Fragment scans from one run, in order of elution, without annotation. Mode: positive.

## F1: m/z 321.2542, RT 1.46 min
strong (>30%): 162.972 240.986
medium (5-30%): 134.992 161.126 162.933 163.973 164.964 180.983 188.133 205.976 208.943 222.971 236.827 242.983 244.975 301.195
weak (<5%): 116.975 198.992

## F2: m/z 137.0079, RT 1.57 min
strong (>30%): 97.993 106.999 116.004
medium (5-30%): 89.980 90.982 100.005 100.935 100.999 108.986 109.009 109.071 111.078 114.984 115.914 116.919 121.084 126.930 132.007

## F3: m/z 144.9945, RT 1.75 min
strong (>30%): 97.993 105.981 106.998 114.984 116.004 137.000
medium (5-30%): 98.991 101.952 106.977 107.999 116.906 119.936 122.992 123.990 124.027 134.917 134.938 138.001

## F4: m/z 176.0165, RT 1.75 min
strong (>30%): 97.993 106.999 116.004 136.999 146.005
medium (5-30%): 98.991 99.990 100.081 101.003 108.995 110.996 117.001 129.990 137.997 138.994 142.928 156.980 158.114

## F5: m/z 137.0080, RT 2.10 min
strong (>30%): 97.993 106.999
medium (5-30%): 90.987 91.975 100.014 102.008 105.978 107.994 109.013 113.956 116.003 116.929 117.002 118.973 120.046 122.001 125.009 134.939

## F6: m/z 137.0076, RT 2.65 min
strong (>30%): 97.994 106.998 116.003
medium (5-30%): 87.996 97.966 98.989 105.984 106.978 108.010 114.986 117.003 119.036 120.041 121.963 125.011 134.941 134.978
weak (<5%): 125.954

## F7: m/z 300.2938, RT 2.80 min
strong (>30%): 143.100 162.973 193.125 220.101 220.996 221.078 222.012 223.940 224.087 225.014 235.952 240.020 240.983 254.182 257.247 257.975 269.125 281.185

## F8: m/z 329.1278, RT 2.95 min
strong (>30%): 165.089 257.151 327.174
medium (5-30%): 123.045 133.102 136.055 174.058 193.119 227.108 253.044 253.979 256.992 258.030 287.896 288.173 289.160 295.174 298.054

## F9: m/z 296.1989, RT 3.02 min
strong (>30%): 95.090 146.005 179.038 218.971 221.112 222.075 257.242 279.161
medium (5-30%): 143.050 173.099 214.092 217.079 227.119 249.995 262.137 290.078 293.254 294.134

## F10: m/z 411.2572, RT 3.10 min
strong (>30%): 409.218
medium (5-30%): 159.076 223.128 247.146 257.102 266.175 278.148 287.093 318.179 325.158 330.996 333.172 333.203 335.085 365.144 365.189 375.200 393.233

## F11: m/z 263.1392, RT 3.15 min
strong (>30%): 261.129
medium (5-30%): 88.887 94.072 110.965 118.949 156.039 187.043 189.002 192.060 193.815 213.071 213.103 214.104 220.075 225.039 235.089 245.079 253.985

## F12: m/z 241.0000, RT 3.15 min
strong (>30%): 162.971 195.099
medium (5-30%): 109.100 110.109 116.866 127.109 135.080 150.099 150.134 153.087 163.974 164.037 166.071 179.106 180.984 196.102 224.188 239.165

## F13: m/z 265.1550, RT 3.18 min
strong (>30%): 263.125
weak (<5%): 186.952

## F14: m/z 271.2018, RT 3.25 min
strong (>30%): 106.025 147.930 148.990 161.099 166.930 168.826 173.039 189.088 191.101 194.126 206.122 211.066 225.018 235.173 251.070 255.088 256.249 269.142

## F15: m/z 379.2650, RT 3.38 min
strong (>30%): 377.229
medium (5-30%): 109.063 125.093 171.127 203.107 211.106 217.108 218.083 266.922 267.085 268.201 295.161 301.189 304.163 319.222 338.187 376.217 377.161

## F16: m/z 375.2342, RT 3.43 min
strong (>30%): 68.896 155.103 173.099 181.121 195.143 215.107 233.121 241.180 243.095 257.145 259.160 265.153 271.085 275.206 277.227 285.207 295.187 373.195

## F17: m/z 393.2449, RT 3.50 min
strong (>30%): 347.180 391.208
medium (5-30%): 219.075 221.157 231.110 259.179 263.137 268.130 278.116 317.165 337.908 341.073 343.131 345.169 348.185 356.107 368.006 377.231

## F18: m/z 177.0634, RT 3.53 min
strong (>30%): 97.993 101.002 106.998 116.003 137.000 146.005 149.022
medium (5-30%): 55.963 98.988 99.053 100.074 100.980 107.998 112.989 121.027 137.997 147.004 150.029

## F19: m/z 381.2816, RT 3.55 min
strong (>30%): 331.123 379.242
medium (5-30%): 103.056 107.085 141.045 182.055 218.098 226.127 234.027 236.072 238.122 303.109 304.056 317.174 335.166 336.166 378.228 379.165

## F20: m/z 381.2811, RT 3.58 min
strong (>30%): 379.238
medium (5-30%): 101.071 132.089 186.154 213.124 239.974 249.121 260.135 261.189 261.227 270.178 299.196 304.104 317.217 335.219 337.261 340.210 378.227

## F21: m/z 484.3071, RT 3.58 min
strong (>30%): 282.171 456.280 457.285
medium (5-30%): 199.086 199.110 240.122 251.119 266.130 281.166 283.179 307.174 325.183 365.223 366.227 367.238 397.247 459.294 482.263

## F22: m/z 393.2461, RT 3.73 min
strong (>30%): 207.096 235.131 249.141 306.177 347.180 349.194 375.215 391.208
medium (5-30%): 110.036 168.084 224.116 234.163 250.151 289.140 291.154 307.180 361.229 377.224

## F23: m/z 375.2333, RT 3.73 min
strong (>30%): 139.121 140.991 165.030 167.072 197.127 199.062 199.133 242.078 249.083 267.105 278.192 295.183 300.323 313.178 330.989 357.205 372.206 373.192

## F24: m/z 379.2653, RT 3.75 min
strong (>30%): 377.227
medium (5-30%): 121.101 125.058 151.035 179.142 193.121 198.891 199.113 203.033 223.162 237.186 256.093 265.121 267.147 271.163 296.177 301.130 341.176

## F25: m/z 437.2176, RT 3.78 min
strong (>30%): 110.076 159.118 166.991 169.048 195.098 199.131 212.085 227.065 227.089 271.081 277.204 333.096 359.186 359.217 393.197 409.706 421.270 435.229

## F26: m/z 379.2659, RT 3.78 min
strong (>30%): 377.228
medium (5-30%): 54.037 88.885 92.894 98.010 193.118 211.095 215.116 229.075 279.169 279.192 290.176 290.342 291.164 304.264 339.102 341.216 364.433

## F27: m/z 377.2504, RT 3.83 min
strong (>30%): 375.213
medium (5-30%): 100.008 109.066 133.102 173.098 188.991 189.094 199.147 239.059 253.875 264.156 279.212 282.187 296.190 297.133 318.196 336.220 348.230

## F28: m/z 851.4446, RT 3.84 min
strong (>30%): 437.193
medium (5-30%): 248.136 259.112 274.174 333.140 356.892 362.096 371.032 373.201 379.971 415.212 438.195 453.157 475.812 497.261 704.511 746.389 848.208

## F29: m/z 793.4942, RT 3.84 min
strong (>30%): 437.193 438.190
medium (5-30%): 295.189 303.127 327.169 375.213 377.226 379.247 380.250 383.247 427.138 439.204 439.254 453.178 506.002 561.030 646.683 702.230

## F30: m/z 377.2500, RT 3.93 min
strong (>30%): 375.213
medium (5-30%): 101.003 111.042 144.092 169.058 185.131 245.122 269.135 269.190 296.163 309.140 331.688 333.139 334.150 342.165 347.150 357.204 375.170

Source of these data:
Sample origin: Cyanobacteria
Acquired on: maXis
Preparation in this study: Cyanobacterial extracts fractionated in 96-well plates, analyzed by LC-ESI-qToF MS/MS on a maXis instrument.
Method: LC-ESI-qToF MS/MS, maXis
Title: Cyanobacteria
